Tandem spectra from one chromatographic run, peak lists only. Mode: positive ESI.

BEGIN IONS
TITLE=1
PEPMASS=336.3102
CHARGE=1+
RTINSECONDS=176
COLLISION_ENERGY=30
107.087 59
111.129 53
114.007 53
151.096 59
196.179 49
214.950 100
214.960 89
258.259 47
273.716 67
END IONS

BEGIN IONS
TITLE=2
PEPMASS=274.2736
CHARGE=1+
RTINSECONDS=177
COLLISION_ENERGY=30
64.096 3
68.063 3
100.047 3
256.263 3
256.920 3
261.034 3
274.273 100
END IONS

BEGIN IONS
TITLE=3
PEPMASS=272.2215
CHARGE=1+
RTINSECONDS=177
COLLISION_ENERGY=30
51.705 21
56.117 26
62.244 21
65.424 24
73.248 20
114.991 21
123.801 20
180.054 28
214.628 100
END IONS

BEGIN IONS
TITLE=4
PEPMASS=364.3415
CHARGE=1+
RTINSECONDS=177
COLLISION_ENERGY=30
184.209 55
276.715 53
302.789 100
305.049 47
308.304 54
331.822 44
END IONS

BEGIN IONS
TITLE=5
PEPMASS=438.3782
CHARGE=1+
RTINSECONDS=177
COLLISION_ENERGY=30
53.767 23
57.968 26
59.398 26
65.697 24
75.762 23
107.404 26
146.270 23
214.621 30
214.633 100
224.393 27
243.214 27
302.794 33
315.595 24
END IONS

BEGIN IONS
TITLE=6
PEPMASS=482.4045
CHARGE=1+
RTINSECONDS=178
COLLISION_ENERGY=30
50.934 28
89.013 29
89.060 100
112.945 26
133.086 78
158.882 29
173.963 37
270.145 38
302.795 48
385.710 32
434.443 32
END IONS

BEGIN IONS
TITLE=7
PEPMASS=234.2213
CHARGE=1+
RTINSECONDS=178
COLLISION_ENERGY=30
62.002 18
73.029 20
215.973 16
234.221 100
END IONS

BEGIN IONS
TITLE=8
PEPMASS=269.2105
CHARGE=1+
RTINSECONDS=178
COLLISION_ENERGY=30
62.026 19
109.108 17
125.097 16
165.887 16
181.012 17
212.234 32
212.243 100
212.257 40
END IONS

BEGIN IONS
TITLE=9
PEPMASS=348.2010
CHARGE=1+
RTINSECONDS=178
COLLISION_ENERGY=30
113.060 100
191.208 28
213.071 23
261.850 29
302.792 46
305.029 25
END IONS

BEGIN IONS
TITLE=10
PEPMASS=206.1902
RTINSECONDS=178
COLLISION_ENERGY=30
67.993 6
71.068 6
119.001 6
206.190 100
END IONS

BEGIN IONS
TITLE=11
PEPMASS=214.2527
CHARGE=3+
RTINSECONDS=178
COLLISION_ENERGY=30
50.585 10
51.101 9
51.403 10
75.477 10
95.376 10
110.632 11
111.570 10
118.232 11
139.722 11
152.508 10
191.024 38
197.020 10
214.253 100
227.353 10
308.681 11
384.083 10
402.792 10
END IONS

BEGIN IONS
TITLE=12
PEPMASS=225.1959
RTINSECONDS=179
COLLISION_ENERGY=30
56.081 18
61.985 17
157.073 20
208.951 19
225.196 100
END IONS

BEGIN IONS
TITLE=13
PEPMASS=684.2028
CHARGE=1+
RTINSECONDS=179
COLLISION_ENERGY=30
62.993 100
73.026 92
135.170 91
141.821 99
164.842 96
END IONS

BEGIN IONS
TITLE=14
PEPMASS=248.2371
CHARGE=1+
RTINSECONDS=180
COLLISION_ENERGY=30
55.955 12
57.907 11
80.046 11
105.992 15
126.884 13
162.949 14
194.934 14
236.804 17
248.237 100
END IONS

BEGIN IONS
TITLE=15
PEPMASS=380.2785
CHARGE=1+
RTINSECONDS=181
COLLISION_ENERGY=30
80.091 24
110.934 22
213.865 100
222.227 23
250.853 25
283.182 25
289.329 23
302.797 29
324.123 24
END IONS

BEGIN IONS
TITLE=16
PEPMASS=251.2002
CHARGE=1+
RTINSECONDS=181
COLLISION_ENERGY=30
59.050 100
60.031 30
88.974 29
121.861 28
135.862 30
204.892 38
236.297 39
END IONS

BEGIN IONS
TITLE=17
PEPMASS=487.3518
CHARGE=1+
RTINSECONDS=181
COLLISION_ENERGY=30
51.044 89
68.971 100
109.970 84
117.088 92
127.906 93
130.119 94
282.238 92
END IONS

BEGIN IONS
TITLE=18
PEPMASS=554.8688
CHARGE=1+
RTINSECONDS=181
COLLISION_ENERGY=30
58.045 23
84.024 22
91.024 22
178.848 20
185.924 23
240.275 21
285.076 23
302.792 100
376.311 23
426.795 26
END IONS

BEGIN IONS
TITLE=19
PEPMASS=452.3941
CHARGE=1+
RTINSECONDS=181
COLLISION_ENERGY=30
62.016 61
89.060 100
94.864 48
133.086 60
228.056 43
290.832 43
302.787 83
394.368 40
437.221 43
END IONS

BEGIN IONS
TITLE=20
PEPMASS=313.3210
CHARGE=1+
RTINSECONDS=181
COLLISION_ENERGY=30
55.891 61
76.018 68
89.859 56
137.872 69
172.169 83
222.871 57
234.182 60
237.108 66
278.119 54
291.878 55
302.790 100
313.320 83
END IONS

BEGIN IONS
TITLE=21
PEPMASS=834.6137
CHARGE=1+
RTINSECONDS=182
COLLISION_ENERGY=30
77.080 68
89.060 100
93.896 63
108.121 62
191.215 67
268.981 62
302.785 78
382.045 74
421.249 71
567.516 70
734.737 80
END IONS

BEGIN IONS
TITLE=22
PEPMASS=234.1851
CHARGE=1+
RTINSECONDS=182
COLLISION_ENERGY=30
61.990 10
73.029 9
80.988 10
188.091 10
234.185 100
END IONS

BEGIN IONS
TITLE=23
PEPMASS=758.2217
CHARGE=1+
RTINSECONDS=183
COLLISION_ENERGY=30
82.963 17
119.030 15
159.815 20
202.912 15
213.161 100
241.237 21
302.795 34
534.696 18
END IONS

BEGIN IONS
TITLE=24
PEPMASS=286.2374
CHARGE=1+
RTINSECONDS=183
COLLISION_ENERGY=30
62.004 100
106.979 65
177.037 56
234.188 56
238.116 61
253.742 63
273.028 61
END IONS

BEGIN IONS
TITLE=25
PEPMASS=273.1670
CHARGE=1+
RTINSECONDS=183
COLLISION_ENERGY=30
64.090 11
112.106 13
255.173 13
273.166 100
END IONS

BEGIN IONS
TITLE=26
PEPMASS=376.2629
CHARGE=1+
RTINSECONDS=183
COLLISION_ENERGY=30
68.949 34
73.912 46
75.997 42
97.127 41
113.024 35
159.802 48
166.875 41
217.031 42
263.921 43
304.858 39
376.262 100
END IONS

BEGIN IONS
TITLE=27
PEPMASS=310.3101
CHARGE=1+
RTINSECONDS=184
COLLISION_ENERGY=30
59.003 33
69.015 33
74.997 32
111.893 36
139.053 30
159.079 32
191.934 33
219.764 33
310.309 100
END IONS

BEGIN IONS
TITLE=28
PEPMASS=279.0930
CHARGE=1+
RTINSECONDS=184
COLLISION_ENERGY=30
53.049 7
149.023 11
185.184 7
210.266 8
259.895 7
279.093 100
END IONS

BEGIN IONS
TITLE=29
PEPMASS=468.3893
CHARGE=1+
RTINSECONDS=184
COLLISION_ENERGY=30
89.060 43
211.134 92
214.916 79
214.926 100
375.184 41
END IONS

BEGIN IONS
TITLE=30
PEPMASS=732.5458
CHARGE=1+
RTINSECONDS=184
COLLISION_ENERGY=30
89.060 54
100.112 20
107.091 22
215.117 100
277.934 24
302.205 22
318.142 22
332.867 22
488.146 24
END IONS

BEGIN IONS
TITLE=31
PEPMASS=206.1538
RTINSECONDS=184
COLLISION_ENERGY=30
80.068 6
160.190 6
183.038 5
188.107 6
206.154 100
END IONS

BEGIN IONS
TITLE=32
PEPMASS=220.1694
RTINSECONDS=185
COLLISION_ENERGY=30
61.991 6
107.950 6
136.161 6
171.032 6
179.136 6
202.122 8
220.169 100
END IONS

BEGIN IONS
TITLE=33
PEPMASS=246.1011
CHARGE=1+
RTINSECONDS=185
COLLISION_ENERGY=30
88.118 98
140.966 86
141.887 95
224.939 100
241.040 95
END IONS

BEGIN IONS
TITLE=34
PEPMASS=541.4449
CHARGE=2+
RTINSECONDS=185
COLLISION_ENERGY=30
75.068 37
89.060 52
133.086 49
210.718 46
210.742 99
214.163 100
214.175 55
254.974 39
302.788 52
364.357 37
471.695 37
479.657 39
603.593 40
869.984 47
878.391 40
883.439 41
887.729 37
1079.219 38
END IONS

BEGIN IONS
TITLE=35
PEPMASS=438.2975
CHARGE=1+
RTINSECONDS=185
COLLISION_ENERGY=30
53.919 75
89.060 85
133.086 100
141.848 70
143.968 73
234.194 62
266.284 71
300.978 69
344.010 70
END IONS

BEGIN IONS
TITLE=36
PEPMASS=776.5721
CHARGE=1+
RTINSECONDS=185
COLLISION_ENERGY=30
68.021 56
89.060 100
111.939 58
133.086 98
146.050 52
157.855 64
199.870 61
264.980 53
302.795 82
575.745 84
752.297 61
END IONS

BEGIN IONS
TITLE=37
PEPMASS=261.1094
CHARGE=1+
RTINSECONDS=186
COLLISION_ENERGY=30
52.108 23
55.742 26
66.637 22
82.540 22
92.500 23
96.354 25
136.517 22
214.628 100
214.645 22
218.402 24
225.337 24
231.606 21
241.040 23
261.110 37
END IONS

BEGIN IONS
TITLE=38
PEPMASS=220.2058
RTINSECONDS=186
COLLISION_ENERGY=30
57.973 7
59.995 7
61.990 8
75.042 7
159.812 8
202.123 11
220.206 100
END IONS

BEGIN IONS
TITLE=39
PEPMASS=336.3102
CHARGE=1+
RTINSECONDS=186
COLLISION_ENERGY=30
72.022 57
111.116 68
113.875 60
151.096 100
190.803 78
198.017 62
200.240 57
219.171 70
234.834 62
302.792 89
303.268 67
322.830 72
END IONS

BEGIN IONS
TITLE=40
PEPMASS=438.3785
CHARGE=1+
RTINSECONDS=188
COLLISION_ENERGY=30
61.941 48
81.924 48
83.081 53
89.060 69
90.983 44
93.922 49
127.879 44
133.086 62
266.284 92
302.791 100
314.924 52
END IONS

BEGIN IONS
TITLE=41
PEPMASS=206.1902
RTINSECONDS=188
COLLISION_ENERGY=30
68.059 7
91.919 8
164.070 8
199.009 9
206.190 100
END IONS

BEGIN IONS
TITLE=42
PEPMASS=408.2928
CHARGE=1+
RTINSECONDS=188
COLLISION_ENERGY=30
61.991 90
62.025 87
74.097 91
75.027 78
93.096 80
95.085 75
121.101 73
141.099 70
148.884 73
182.869 70
203.180 81
302.782 100
END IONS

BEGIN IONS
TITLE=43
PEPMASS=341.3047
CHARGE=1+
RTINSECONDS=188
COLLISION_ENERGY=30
61.984 79
87.044 67
105.038 63
172.808 80
179.221 81
269.911 73
299.060 68
302.799 100
END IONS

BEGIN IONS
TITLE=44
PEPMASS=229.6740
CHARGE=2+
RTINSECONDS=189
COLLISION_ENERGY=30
57.364 11
78.235 12
82.604 14
93.117 11
97.223 12
122.481 11
149.089 12
184.133 11
184.297 11
213.112 14
214.626 28
214.638 32
217.466 12
229.674 100
258.610 13
265.360 13
302.794 14
418.336 13
END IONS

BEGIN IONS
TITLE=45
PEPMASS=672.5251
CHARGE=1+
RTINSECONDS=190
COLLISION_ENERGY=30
89.060 100
93.118 38
95.075 43
105.934 41
133.085 56
145.832 48
243.973 47
302.792 57
409.785 51
446.516 49
473.784 49
496.565 46
END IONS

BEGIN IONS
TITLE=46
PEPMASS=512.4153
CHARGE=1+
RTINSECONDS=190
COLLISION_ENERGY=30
89.060 71
133.086 60
175.053 22
210.878 64
212.122 62
212.133 100
302.795 40
439.988 24
506.728 23
END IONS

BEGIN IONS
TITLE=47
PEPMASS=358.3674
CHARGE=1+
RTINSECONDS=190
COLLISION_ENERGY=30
59.042 15
59.916 16
88.032 16
214.859 63
240.818 17
249.987 14
358.367 100
END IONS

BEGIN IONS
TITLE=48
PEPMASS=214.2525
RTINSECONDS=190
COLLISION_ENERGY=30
61.992 11
63.962 12
73.985 10
92.125 13
191.024 76
214.253 100
END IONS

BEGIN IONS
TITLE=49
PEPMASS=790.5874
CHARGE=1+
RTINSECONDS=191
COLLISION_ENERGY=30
89.060 70
119.966 32
133.086 79
157.854 31
169.860 32
213.946 100
266.040 31
302.795 48
411.090 32
437.952 31
464.656 34
602.911 40
END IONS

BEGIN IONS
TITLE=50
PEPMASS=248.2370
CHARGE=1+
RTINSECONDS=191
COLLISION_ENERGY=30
193.779 9
248.237 100
END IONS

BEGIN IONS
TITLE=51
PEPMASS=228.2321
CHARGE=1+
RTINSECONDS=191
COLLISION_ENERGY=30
57.998 18
84.960 26
95.052 16
107.069 17
134.851 17
142.991 29
149.060 34
163.965 37
201.232 17
205.799 17
228.232 100
END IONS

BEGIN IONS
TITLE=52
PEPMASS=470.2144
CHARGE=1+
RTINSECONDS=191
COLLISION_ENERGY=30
62.025 64
84.952 36
94.860 37
102.981 34
136.946 43
154.176 39
166.999 37
181.162 40
199.935 51
233.227 45
260.159 37
299.257 53
302.786 57
335.179 100
345.831 43
369.668 42
END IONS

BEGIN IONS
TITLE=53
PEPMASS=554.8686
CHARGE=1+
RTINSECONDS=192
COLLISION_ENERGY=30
57.978 17
62.058 26
124.044 18
158.810 19
188.048 21
211.251 85
211.263 100
302.795 49
342.083 24
357.729 23
417.501 19
END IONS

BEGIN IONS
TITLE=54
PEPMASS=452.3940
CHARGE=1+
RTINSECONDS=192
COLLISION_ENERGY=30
67.096 40
89.060 100
119.035 44
133.086 68
154.955 41
214.920 92
214.932 88
247.302 55
303.933 45
321.130 47
342.163 49
350.177 49
END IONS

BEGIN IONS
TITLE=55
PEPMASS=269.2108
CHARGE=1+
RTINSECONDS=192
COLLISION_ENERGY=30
82.064 90
91.048 82
143.957 89
214.788 98
228.232 95
251.200 100
END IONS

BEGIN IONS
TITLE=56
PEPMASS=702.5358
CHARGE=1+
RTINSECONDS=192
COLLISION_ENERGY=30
82.010 17
89.060 100
100.973 18
119.975 20
133.086 75
198.809 20
214.035 65
214.045 25
302.788 34
330.825 20
589.534 19
622.063 24
687.426 21
END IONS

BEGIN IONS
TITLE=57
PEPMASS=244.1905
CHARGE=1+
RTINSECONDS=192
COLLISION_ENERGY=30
73.911 14
165.070 16
166.907 13
211.098 17
211.130 100
211.143 52
END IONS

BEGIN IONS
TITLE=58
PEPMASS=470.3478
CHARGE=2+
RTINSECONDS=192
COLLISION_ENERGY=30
87.759 24
126.508 26
214.631 100
299.256 41
302.795 39
335.178 78
399.150 29
747.224 26
856.405 25
END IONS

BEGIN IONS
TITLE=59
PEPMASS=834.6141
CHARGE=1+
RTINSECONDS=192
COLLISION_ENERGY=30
78.072 29
78.075 29
89.060 54
151.138 28
228.872 32
302.792 100
367.931 35
446.967 34
534.374 47
698.446 39
698.842 31
759.754 33
799.042 39
END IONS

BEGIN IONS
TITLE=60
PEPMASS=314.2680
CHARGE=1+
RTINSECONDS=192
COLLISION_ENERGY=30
94.041 52
120.940 63
302.793 100
END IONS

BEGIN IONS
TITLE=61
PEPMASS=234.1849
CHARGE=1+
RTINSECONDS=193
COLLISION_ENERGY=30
101.994 9
178.130 11
214.191 10
234.185 100
END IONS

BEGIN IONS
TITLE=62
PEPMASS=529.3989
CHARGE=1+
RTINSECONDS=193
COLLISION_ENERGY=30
52.010 10
71.002 10
104.107 64
184.073 100
269.785 12
277.899 12
283.036 13
302.792 53
516.507 13
END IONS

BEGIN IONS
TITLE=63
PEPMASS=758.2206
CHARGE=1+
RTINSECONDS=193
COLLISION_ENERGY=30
58.915 32
61.982 33
192.016 40
215.254 100
299.062 43
315.815 39
399.763 34
523.786 38
END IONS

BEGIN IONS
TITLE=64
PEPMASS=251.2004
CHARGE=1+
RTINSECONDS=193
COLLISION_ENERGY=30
59.050 100
144.188 46
152.906 50
204.892 57
220.140 60
223.840 45
END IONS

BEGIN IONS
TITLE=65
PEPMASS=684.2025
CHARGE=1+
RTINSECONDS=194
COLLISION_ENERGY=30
97.079 88
132.954 69
168.966 80
273.710 64
285.336 69
302.786 100
342.184 73
END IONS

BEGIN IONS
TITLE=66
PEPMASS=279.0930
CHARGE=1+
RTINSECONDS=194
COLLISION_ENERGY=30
62.949 7
121.889 7
149.023 9
156.034 6
208.776 8
219.057 8
279.093 100
END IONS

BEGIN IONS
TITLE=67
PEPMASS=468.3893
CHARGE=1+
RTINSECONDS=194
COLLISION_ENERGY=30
89.060 59
111.025 32
133.086 38
184.861 31
211.132 59
211.154 38
245.896 32
247.092 27
257.016 34
302.787 100
END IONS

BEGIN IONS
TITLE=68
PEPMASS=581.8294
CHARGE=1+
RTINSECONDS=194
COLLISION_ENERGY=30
78.034 81
84.947 89
97.108 91
264.830 87
302.788 99
306.058 88
383.879 100
502.511 92
508.419 98
521.403 99
END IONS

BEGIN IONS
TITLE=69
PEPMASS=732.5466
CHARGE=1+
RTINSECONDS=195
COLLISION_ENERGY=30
71.921 27
155.021 29
186.115 26
214.926 100
322.114 27
416.226 28
509.585 27
661.095 35
END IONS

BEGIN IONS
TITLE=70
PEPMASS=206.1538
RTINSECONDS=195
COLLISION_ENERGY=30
64.895 4
136.032 4
138.083 4
158.905 5
186.084 5
188.107 5
206.154 100
END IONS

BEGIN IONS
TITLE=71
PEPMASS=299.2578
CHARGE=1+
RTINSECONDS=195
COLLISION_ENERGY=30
151.039 87
255.873 100
263.930 95
299.258 99
END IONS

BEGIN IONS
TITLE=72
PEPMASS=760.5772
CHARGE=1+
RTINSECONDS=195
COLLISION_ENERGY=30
69.997 86
89.974 89
104.073 96
177.210 96
199.018 84
222.804 93
262.821 87
385.704 100
459.050 90
478.155 96
487.005 93
617.586 97
626.692 94
END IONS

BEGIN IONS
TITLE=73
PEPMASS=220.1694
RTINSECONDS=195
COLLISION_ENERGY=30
73.028 6
85.051 8
103.942 7
202.122 9
215.760 8
220.169 100
END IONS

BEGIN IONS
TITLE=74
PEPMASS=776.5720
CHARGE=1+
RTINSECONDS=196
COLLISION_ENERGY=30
89.060 36
302.789 100
343.721 22
355.300 24
406.121 28
579.010 26
701.407 26
772.228 23
END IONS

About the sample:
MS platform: Thermo Q Exactive HF-X Orbitrap
Preparation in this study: Cells treated 24 h, MTBE/methanol lipid extraction with SPLASH LIPIDOMIX internal standard; reversed phase C30 LC, Q Exactive HF-X, polarity switching, MS 200-1400 m/z.
Method: data-dependent MS2, positive mode
Run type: pooled QC
Sample: material: Hep3B Cells; chromatography: Reversed phase; Thermo Accucore C30 (150 x 2.1mm,2.6um)
Data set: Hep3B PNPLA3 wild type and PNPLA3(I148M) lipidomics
